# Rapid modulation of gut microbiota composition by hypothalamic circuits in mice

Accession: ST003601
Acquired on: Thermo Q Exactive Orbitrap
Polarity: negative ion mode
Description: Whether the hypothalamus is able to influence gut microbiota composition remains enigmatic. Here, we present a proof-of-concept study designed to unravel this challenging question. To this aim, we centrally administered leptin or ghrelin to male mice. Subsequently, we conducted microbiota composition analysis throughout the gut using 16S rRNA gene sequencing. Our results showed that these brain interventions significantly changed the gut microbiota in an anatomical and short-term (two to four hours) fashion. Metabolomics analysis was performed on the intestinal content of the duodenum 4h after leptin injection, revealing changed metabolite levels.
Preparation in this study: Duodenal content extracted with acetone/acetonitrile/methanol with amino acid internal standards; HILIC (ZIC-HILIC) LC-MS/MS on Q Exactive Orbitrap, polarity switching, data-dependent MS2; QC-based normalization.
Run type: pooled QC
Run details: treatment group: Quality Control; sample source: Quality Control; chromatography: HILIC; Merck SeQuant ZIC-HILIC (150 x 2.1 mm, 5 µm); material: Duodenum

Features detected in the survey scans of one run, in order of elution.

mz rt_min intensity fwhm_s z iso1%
157.013 14.29 1.4e5 35 - -
119.948 14.29 1.3e5 48 - -
180.974 14.29 1.1e5 51 - -
102.958 14.29 9.7e4 45 - -
233.936 14.29 4.1e4 48 - -
145.088 14.29 3.1e4 77 - -
62.985 14.29 2.7e4 26 - -
267.146 14.40 4.7e5 13 - -
162.840 14.40 3.0e5 29 - -
71.014 14.40 2.4e5 134 - -
338.184 14.40 2.3e5 13 - -
187.862 14.40 1.7e5 42 - -
401.179 14.40 1.4e5 13 - -
605.214 14.40 1.2e5 13 - -
157.977 14.40 8.6e4 38 - -
159.973 14.40 7.5e4 42 - -
135.972 14.40 7.1e4 51 - -
221.903 14.40 7.0e4 22 - -
181.948 14.40 6.6e4 45 - -
249.942 14.40 5.2e4 51 - -
214.880 14.40 4.6e4 38 - -
134.001 14.40 4.6e4 19 - -
115.016 14.40 4.4e4 38 - -
125.001 14.40 3.4e4 51 - -
146.924 14.40 3.3e4 102 - -
82.972 14.45 7.5e5 99 - -
91.029 14.45 2.7e5 19 - -
285.102 14.45 2.1e5 13 - -
146.029 14.45 1.2e5 176 - -
275.099 14.45 5.8e4 22 - -
218.042 14.45 3.6e4 45 - -
141.021 14.45 3.1e4 22 - -
158.058 14.50 5.0e5 253 - -
90.983 14.50 1.8e5 19 - -
114.057 14.50 9.2e4 32 - -
108.044 14.50 5.7e4 35 - -
171.067 14.50 4.7e4 32 - -
280.236 14.50 3.1e4 22 - -
245.054 14.56 2.7e5 32 - -
296.052 14.56 1.9e5 32 - -
220.033 14.56 1.1e5 25 - -
280.036 14.56 9.4e4 19 - -
78.959 14.56 8.1e4 13 - -
662.185 14.56 4.1e4 16 - -
218.036 14.61 3.3e5 25 - -
594.196 14.61 2.8e5 13 - -
274.070 14.61 2.4e5 16 - -
122.987 14.61 2.3e5 16 - -
78.958 14.61 1.1e5 13 - -
229.062 14.61 7.8e4 19 - -
272.090 14.61 7.2e4 16 - -
208.055 14.61 4.5e4 73 - -
118.006 14.61 4.2e4 74 - -
273.020 14.66 4.6e5 35 1 12
479.117 14.66 1.0e5 25 - -
428.120 14.66 8.9e4 19 - -
182.981 14.66 7.4e4 19 - -
507.118 14.66 6.6e4 19 - -
317.010 14.66 6.3e4 22 - -
401.102 14.66 5.3e4 19 - -
451.270 14.66 3.4e4 38 - -
311.223 14.66 3.3e4 51 - -
255.010 14.71 1.1e5 32 - -
357.226 14.71 5.3e4 19 - -
133.010 14.71 5.1e4 32 - -
94.973 14.71 4.2e4 41 - -
373.995 14.71 4.1e4 29 - -
426.272 14.77 8.7e4 13 - -
296.982 14.77 5.2e4 32 - -
310.932 14.77 3.8e4 109 - -
327.095 14.77 2.9e4 25 - -
267.146 14.82 4.4e5 16 - -
253.131 14.87 4.2e5 13 - -
92.035 14.87 5.8e4 125 - -
364.039 14.87 3.7e4 13 - -
164.958 14.87 3.3e4 13 - -
146.967 14.93 5.4e5 19 - -
354.178 14.93 2.9e5 19 - -
372.225 14.93 2.5e5 10 - -
148.045 14.93 2.1e5 22 - -
329.220 14.93 1.1e5 19 - -
320.173 14.93 9.1e4 19 - -
180.974 14.93 5.7e4 16 - -
233.936 14.93 3.7e4 22 - -
188.934 14.93 3.4e4 32 - -
249.942 14.93 2.9e4 19 - -
455.226 14.98 9.9e4 16 - -
393.214 14.98 9.7e4 13 - -
297.113 14.98 3.2e4 51 - -
348.014 15.03 5.7e4 22 - -
216.910 15.09 8.7e5 13 - -
98.957 15.09 5.4e5 13 - -
164.948 15.09 4.3e5 22 - -
280.026 15.09 3.2e5 16 - -
134.866 15.09 2.4e5 77 - -
377.994 15.09 2.0e5 13 - -
187.942 15.09 1.3e5 54 - -
136.864 15.09 1.3e5 70 - -
112.938 15.09 1.0e5 13 - -
98.965 15.09 8.8e4 13 - -
196.885 15.09 8.8e4 16 - -
88.989 15.09 8.3e4 67 - -
124.985 15.09 8.2e4 22 - -
246.988 15.09 6.9e4 22 - -
88.005 15.09 5.4e4 80 - -
267.953 15.09 4.2e4 38 - -
183.005 15.09 4.1e4 45 - -
217.120 15.09 3.9e4 70 - -
186.078 15.09 3.3e4 38 - -
91.028 15.14 4.4e5 77 - -
191.020 15.14 5.2e4 42 - -
243.062 15.14 3.6e4 54 - -
102.021 15.19 3.4e5 13 - -
144.031 15.19 2.9e5 19 - -
116.037 15.19 2.8e5 26 - -
142.052 15.19 2.6e5 26 - -
91.015 15.19 2.0e5 16 - -
72.993 15.19 7.5e4 38 - -
199.110 15.19 5.3e4 67 - -
158.047 15.19 4.9e4 89 - -
112.042 15.19 4.1e4 26 - -
135.046 15.19 4.0e4 58 - -
213.125 15.19 3.4e4 29 - -
176.040 15.19 3.3e4 35 - -
132.869 15.25 3.9e5 77 - -
248.922 15.25 2.5e5 54 - -
286.188 15.25 2.1e5 16 - -
181.939 15.25 2.1e5 32 - -
175.026 15.25 1.8e5 57 - -
119.036 15.25 1.2e5 19 - -
125.026 15.25 1.2e5 16 - -
229.937 15.25 8.2e4 67 - -
453.286 15.25 7.7e4 73 - -
107.995 15.25 7.6e4 26 - -
187.098 15.25 7.1e4 22 - -
129.033 15.25 6.6e4 73 - -
153.032 15.25 4.1e4 32 - -
215.140 15.25 4.1e4 51 - -
136.029 15.25 4.0e4 58 - -
311.223 15.25 3.9e4 29 - -
173.083 15.25 3.8e4 29 - -
165.057 15.25 3.4e4 42 - -
130.041 15.25 3.4e4 19 - -
146.083 15.25 3.0e4 19 - -
232.932 15.30 1.2e5 54 - -
182.997 15.30 1.1e5 93 - -
255.029 15.30 8.5e4 45 - -
190.019 15.30 5.3e4 42 - -
216.877 15.30 5.0e4 48 - -
62.985 15.30 4.0e4 86 - -
90.976 15.30 3.7e4 51 - -
445.053 15.30 3.5e4 16 - -
84.010 15.30 3.2e4 29 - -
317.126 15.35 1.7e5 13 - -
380.121 15.35 1.6e5 13 - -
148.045 15.35 1.6e5 19 - -
154.920 15.35 7.0e4 32 - -
186.930 15.35 4.6e4 42 - -
118.905 15.35 4.3e4 29 - -
450.286 15.35 3.4e4 64 - -
152.997 15.41 4.5e4 164 - -
114.991 15.41 4.5e4 58 - -
82.947 15.41 4.2e4 64 - -
207.919 15.41 3.5e4 42 - -
165.076 15.41 3.1e4 19 - -
277.122 15.46 3.4e4 19 - -
258.182 15.51 5.8e5 16 - -
68.995 15.51 3.6e5 22 - -
315.204 15.51 2.3e5 16 - -
321.178 15.51 5.0e4 13 - -
226.997 15.51 4.1e4 45 - -
144.993 15.51 3.6e4 51 - -
227.078 15.51 2.8e4 45 - -
354.178 15.57 9.8e4 16 - -
130.959 15.57 7.5e4 45 - -
114.021 15.57 5.0e4 195 - -
180.901 15.57 4.9e4 45 - -
217.992 15.57 4.3e4 64 - -
73.971 15.57 3.8e4 38 - -
236.005 15.62 4.8e4 35 - -
129.977 15.67 3.2e5 51 - -
90.980 15.67 1.3e5 22 - -
221.903 15.67 4.8e4 51 - -
91.024 15.67 3.6e4 35 - -
134.051 15.67 3.1e4 48 - -
160.843 15.73 9.1e5 48 - -
162.840 15.73 8.8e5 32 - -
187.862 15.73 6.7e5 48 - -
158.980 15.73 4.9e5 54 1 13
189.859 15.73 3.8e5 48 - -
164.837 15.73 2.9e5 35 - -
148.045 15.73 2.6e5 26 - -
214.881 15.73 1.8e5 26 - -
119.948 15.73 1.7e5 48 - -
102.958 15.73 1.0e5 45 - -
229.005 15.73 1.0e5 51 - -
158.848 15.73 6.7e4 45 - -
159.880 15.73 5.8e4 51 - -
84.944 15.73 4.1e4 42 - -
170.872 15.73 3.7e4 26 - -
159.973 15.73 3.7e4 42 - -
194.925 15.73 3.0e4 32 - -
115.016 15.73 3.0e4 64 - -
182.924 15.73 2.8e4 45 - -
253.131 15.78 6.5e5 16 - -
86.000 15.78 2.7e5 234 - -
235.954 15.78 2.0e5 35 - -
157.013 15.78 1.4e5 54 - -
381.189 15.78 1.1e5 26 - -
180.974 15.78 1.1e5 51 - -
174.003 15.78 1.1e5 35 - -
372.225 15.78 7.2e4 22 - -
191.856 15.78 6.5e4 35 - -
226.967 15.78 5.8e4 61 - -
208.935 15.78 5.2e4 41 - -
82.955 15.78 4.5e4 64 - -
438.211 15.78 3.9e4 22 - -
185.867 15.78 3.0e4 22 - -
69.009 15.78 2.9e4 134 - -
326.903 15.78 2.6e4 22 - -
68.996 15.83 3.5e5 57 - -
340.163 15.83 1.4e5 13 - -
175.970 15.83 7.2e4 38 - -
197.964 15.83 6.4e4 45 - -
462.239 15.83 5.9e4 13 - -
271.227 15.83 5.8e4 32 - -
248.960 15.83 5.1e4 42 - -
130.985 15.83 4.8e4 51 - -
233.930 15.83 4.3e4 93 - -
148.951 15.83 3.6e4 22 - -
345.215 15.89 1.3e5 32 - -
359.230 15.89 1.1e5 45 - -
184.994 15.89 9.5e4 157 - -
91.016 15.89 7.1e4 19 - -
386.241 15.89 7.0e4 19 - -
112.042 15.89 4.7e4 54 - -
188.934 15.89 3.8e4 32 - -
539.282 15.94 1.1e5 16 1 35
160.977 15.94 6.8e4 64 - -
135.972 15.94 6.7e4 67 - -
258.182 15.99 5.0e5 13 - -
416.251 15.99 6.5e4 26 - -
183.000 15.99 5.0e4 45 - -
258.915 15.99 4.6e4 51 - -
213.125 15.99 4.0e4 26 - -
257.071 16.04 5.2e5 13 - -
91.012 16.04 1.5e5 16 - -
120.014 16.04 4.4e4 122 - -
169.063 16.04 4.0e4 67 - -
196.055 16.04 3.0e4 25 - -
160.041 16.04 2.9e4 26 - -
331.114 16.10 4.6e5 13 - -
154.070 16.10 1.7e5 13 - -
162.078 16.10 6.8e4 22 - -
253.987 16.10 6.3e4 19 - -
268.055 16.10 6.2e4 13 - -
214.019 16.10 5.7e4 16 - -
134.001 16.10 4.8e4 38 - -
137.047 16.10 4.3e4 32 - -
127.053 16.10 3.7e4 93 - -
318.143 16.15 8.0e5 13 - -
226.070 16.15 6.6e5 16 - -
239.040 16.15 4.3e5 22 - -
222.050 16.15 4.1e5 22 - -
190.040 16.15 2.9e5 13 - -
340.125 16.15 2.8e5 13 - -
155.060 16.15 2.6e5 13 - -
162.071 16.15 2.4e5 13 - -
212.022 16.15 1.4e5 19 - -
231.061 16.15 1.3e5 22 - -
137.037 16.15 1.1e5 19 - -
155.000 16.15 1.0e5 48 - -
294.990 16.15 6.7e4 13 - -
199.051 16.15 6.7e4 19 - -
252.039 16.15 6.5e4 19 - -
282.005 16.15 6.4e4 13 - -
274.011 16.15 5.2e4 13 - -
136.053 16.15 3.3e4 22 - -
91.028 16.20 4.1e5 48 - -
248.051 16.20 8.6e4 19 - -
274.022 16.20 3.9e4 22 - -
153.032 16.20 3.8e4 67 - -
182.997 16.26 1.2e5 177 - -
229.005 16.26 8.8e4 51 - -
290.037 16.26 8.6e4 19 - -
220.963 16.26 4.6e4 74 - -
181.948 16.26 4.4e4 57 - -
262.141 16.26 2.8e4 32 - -
119.948 16.31 1.8e5 13 - -
248.922 16.31 1.4e5 13 - -
182.983 16.31 1.2e5 19 - -
182.923 16.31 3.2e4 45 - -
160.843 16.36 3.2e5 19 - -
162.840 16.36 3.1e5 19 - -
90.994 16.36 1.5e5 84 - -
96.010 16.36 6.0e4 144 - -
178.978 16.36 4.9e4 73 - -
88.989 16.36 4.5e4 61 - -
118.905 16.36 3.6e4 38 - -
90.981 16.42 4.1e5 22 - -
91.017 16.42 1.2e5 39 - -
251.115 16.42 7.2e4 19 - -
229.006 16.42 7.2e4 45 - -
215.140 16.42 3.9e4 51 - -
190.055 16.42 3.6e4 29 - -
163.041 16.42 2.8e4 16 - -
533.105 16.47 3.6e5 16 - -
345.215 16.47 1.9e5 13 - -
319.035 16.47 5.3e4 13 - -
110.987 16.47 4.4e4 64 - -
227.078 16.47 3.2e4 19 - -
219.110 16.53 8.3e5 13 - -
131.084 16.53 5.8e5 13 - -
183.113 16.53 5.5e5 13 - -
241.092 16.53 4.0e5 19 - -
393.222 16.53 3.3e5 13 - -
236.100 16.53 2.6e5 19 - -
209.082 16.53 1.4e5 13 - -
258.082 16.53 1.2e5 16 - -
185.013 16.53 9.3e4 26 - -
142.983 16.53 7.5e4 58 - -
383.193 16.53 6.2e4 13 - -
211.079 16.53 6.0e4 13 - -
283.264 16.53 3.3e4 74 - -
145.088 16.53 3.3e4 45 - -
328.237 16.53 2.7e4 32 - -
182.981 16.58 1.2e5 99 - -
386.241 16.58 8.4e4 29 - -
276.139 16.58 7.5e4 16 - -
299.096 16.58 5.3e4 23 - -
172.099 16.58 4.7e4 35 - -
84.010 16.58 4.0e4 64 - -
188.934 16.58 2.6e4 29 - -
91.028 16.63 4.4e5 35 - -
68.996 16.63 3.6e5 45 - -
90.982 16.63 2.3e5 13 - -
168.079 16.63 1.3e5 13 - -
272.173 16.63 8.8e4 19 - -
309.079 16.63 7.7e4 16 - -
243.062 16.63 4.4e4 112 - -
311.223 16.63 3.8e4 67 - -
255.110 16.69 4.4e5 13 - -
229.937 16.69 4.7e4 116 - -
62.985 16.69 3.7e4 16 - -
156.031 16.69 3.1e4 32 - -
160.843 16.74 9.1e5 16 - -
162.840 16.74 8.1e5 16 - -
187.862 16.74 6.7e5 13 - -
189.859 16.74 4.0e5 13 - -
164.837 16.74 2.8e5 13 - -
71.014 16.74 2.4e5 135 - -
248.922 16.74 1.6e5 19 - -
214.880 16.74 1.5e5 13 - -
315.204 16.74 8.3e4 16 - -
573.210 16.74 7.0e4 23 - -
246.988 16.74 3.6e4 52 - -
225.100 16.79 5.0e5 13 - -
288.095 16.79 2.0e5 13 - -
568.310 16.79 1.1e5 19 - -
162.984 16.79 3.1e4 42 - -
283.105 16.85 7.4e4 16 - -
281.248 16.85 3.8e4 55 - -
90.995 16.90 1.4e5 64 - -
291.028 16.90 1.3e5 13 - -
208.935 16.90 1.0e5 58 - -
172.959 16.90 8.9e4 23 - -
213.087 16.90 5.5e4 42 - -
237.951 16.90 3.8e4 26 - -
118.006 16.90 3.1e4 26 - -
145.099 16.95 6.6e5 16 - -
235.954 16.95 4.8e5 48 - -
182.983 16.95 1.2e5 23 - -
274.177 16.95 6.9e4 16 - -
98.026 16.95 4.8e4 23 - -
236.954 16.95 4.6e4 16 - -
346.056 16.95 4.6e4 55 - -
436.220 16.95 4.0e4 13 - -
437.290 16.95 3.6e4 29 - -
244.167 17.06 1.9e5 26 - -
217.992 17.06 4.6e4 81 - -
225.100 17.12 5.6e5 13 - -
239.115 17.12 9.9e4 13 - -
94.973 17.12 4.7e4 26 - -
144.993 17.12 4.4e4 65 - -
269.088 17.12 3.7e4 13 - -
255.110 17.17 5.8e5 16 - -
66.010 17.17 8.7e4 97 - -
94.012 17.17 6.9e4 464 - -
159.973 17.17 6.7e4 148 - -
112.025 17.17 5.4e4 29 - -
181.073 17.17 4.4e4 186 - -
137.047 17.28 5.1e4 52 - -
220.963 17.28 3.8e4 52 - -
450.286 17.28 3.7e4 58 - -
239.078 17.28 3.7e4 48 - -
213.911 17.28 3.6e4 29 - -
182.998 17.33 1.2e5 125 - -
195.812 17.33 5.5e4 35 - -
164.949 17.33 5.3e4 113 - -
343.199 17.33 2.8e4 16 - -
